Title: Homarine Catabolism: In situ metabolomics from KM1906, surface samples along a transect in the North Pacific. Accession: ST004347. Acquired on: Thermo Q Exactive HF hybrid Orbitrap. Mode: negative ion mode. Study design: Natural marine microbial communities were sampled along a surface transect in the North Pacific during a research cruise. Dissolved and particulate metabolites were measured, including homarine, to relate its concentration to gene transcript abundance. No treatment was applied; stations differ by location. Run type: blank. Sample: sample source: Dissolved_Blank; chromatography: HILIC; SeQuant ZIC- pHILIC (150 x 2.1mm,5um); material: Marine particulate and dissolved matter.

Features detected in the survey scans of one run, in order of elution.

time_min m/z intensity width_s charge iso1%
6.76 110.035 7.9e4 14 - -
6.76 354.866 5.0e4 10 - -
6.78 373.968 2.1e5 22 - -
6.78 61.017 2.0e5 7 - -
6.78 284.268 8.6e4 14 - -
6.79 135.970 1.1e5 108 - -
6.81 201.005 2.7e5 24 - -
6.81 114.935 7.9e4 31 - -
6.81 312.899 7.7e4 29 - -
6.81 188.093 7.0e4 6 - -
6.82 212.132 1.6e5 13 - -
6.82 61.036 1.0e5 26 - -
6.82 121.051 8.2e4 7 - -
6.86 133.051 5.1e4 7 - -
6.89 123.946 5.3e4 5 - -
6.90 122.966 8.7e4 43 - -
6.90 216.921 8.3e4 27 - -
6.92 212.239 1.1e5 7 - -
6.92 227.087 1.1e5 10 - -
6.92 72.992 8.5e4 23 - -
6.93 370.869 1.1e5 10 - -
6.95 61.115 1.5e5 14 - -
6.95 238.127 6.9e4 9 - -
6.95 293.891 6.5e4 14 - -
6.96 300.904 9.5e4 52 - -
6.96 90.970 5.8e4 19 - -
6.98 145.051 2.7e5 4 - -
6.98 212.017 1.6e5 57 - -
6.98 65.997 1.5e5 30 - -
6.98 111.055 1.3e5 9 - -
6.98 188.092 7.5e4 8 - -
6.98 112.998 6.8e4 8 - -
7.00 61.115 2.4e5 6 - -
7.01 121.051 9.1e4 8 - -
7.03 195.939 7.4e4 34 - -
7.03 215.082 6.9e4 9 - -
7.03 366.035 5.0e4 13 - -
7.04 161.045 1.4e5 24 - -
7.04 228.932 7.4e4 26 - -
7.04 284.268 7.3e4 17 - -
7.04 124.014 5.2e4 15 - -
7.06 337.906 9.0e4 57 - -
7.06 100.039 6.5e4 14 - -
7.06 249.970 6.5e4 11 - -
7.07 61.027 6.4e4 8 - -
7.09 61.037 7.1e4 13 - -
7.09 88.003 6.8e4 16 - -
7.09 63.961 5.4e4 5 - -
7.10 94.029 6.3e4 20 - -
7.12 293.176 1.1e5 13 - -
7.12 206.046 7.2e4 34 - -
7.12 123.901 6.6e4 20 - -
7.12 370.869 5.9e4 5 - -
7.14 211.912 3.1e5 14 - -
7.14 188.939 1.3e5 42 - -
7.14 281.249 7.9e4 26 - -
7.15 65.013 2.6e5 17 - -
7.15 82.040 2.5e5 7 - -
7.17 86.024 1.4e5 22 - -
7.17 146.024 5.9e4 9 - -
7.18 82.029 2.0e5 7 - -
7.20 215.083 6.4e4 10 - -
7.20 87.008 5.4e4 8 - -
7.20 123.944 4.2e4 8 - -
7.21 145.051 3.0e5 13 - -
7.21 92.024 2.5e5 10 - -
7.21 136.051 1.7e5 19 - -
7.21 134.035 1.7e5 8 - -
7.21 111.055 1.4e5 12 - -
7.21 110.035 1.4e5 17 - -
7.21 124.051 1.1e5 32 - -
7.21 227.083 1.1e5 39 - -
7.21 122.035 1.1e5 16 - -
7.21 111.019 1.0e5 47 - -
7.21 93.008 7.8e4 17 - -
7.21 173.083 6.4e4 12 - -
7.21 113.060 5.3e4 16 - -
7.21 170.027 4.9e4 8 - -
7.23 138.066 9.5e4 19 - -
7.23 124.011 4.3e4 9 - -
7.24 131.035 1.7e5 9 - -
7.24 121.051 1.4e5 14 - -
7.24 189.077 8.0e4 10 - -
7.24 238.127 6.3e4 17 - -
7.26 212.132 1.6e5 78 - -
7.26 170.996 1.2e5 33 - -
7.26 283.629 7.7e4 17 - -
7.26 146.097 6.8e4 12 - -
7.26 88.039 6.6e4 32 - -
7.27 120.056 1.7e5 16 - -
7.27 150.066 1.2e5 30 - -
7.27 147.067 1.2e5 8 - -
7.27 171.067 1.2e5 17 - -
7.27 157.051 1.1e5 20 - -
7.27 177.077 1.1e5 13 - -
7.27 186.078 1.0e5 13 - -
7.27 175.062 7.7e4 9 - -
7.29 214.018 9.9e4 10 - -
7.29 169.086 6.9e4 15 - -
7.32 114.019 2.5e5 26 - -
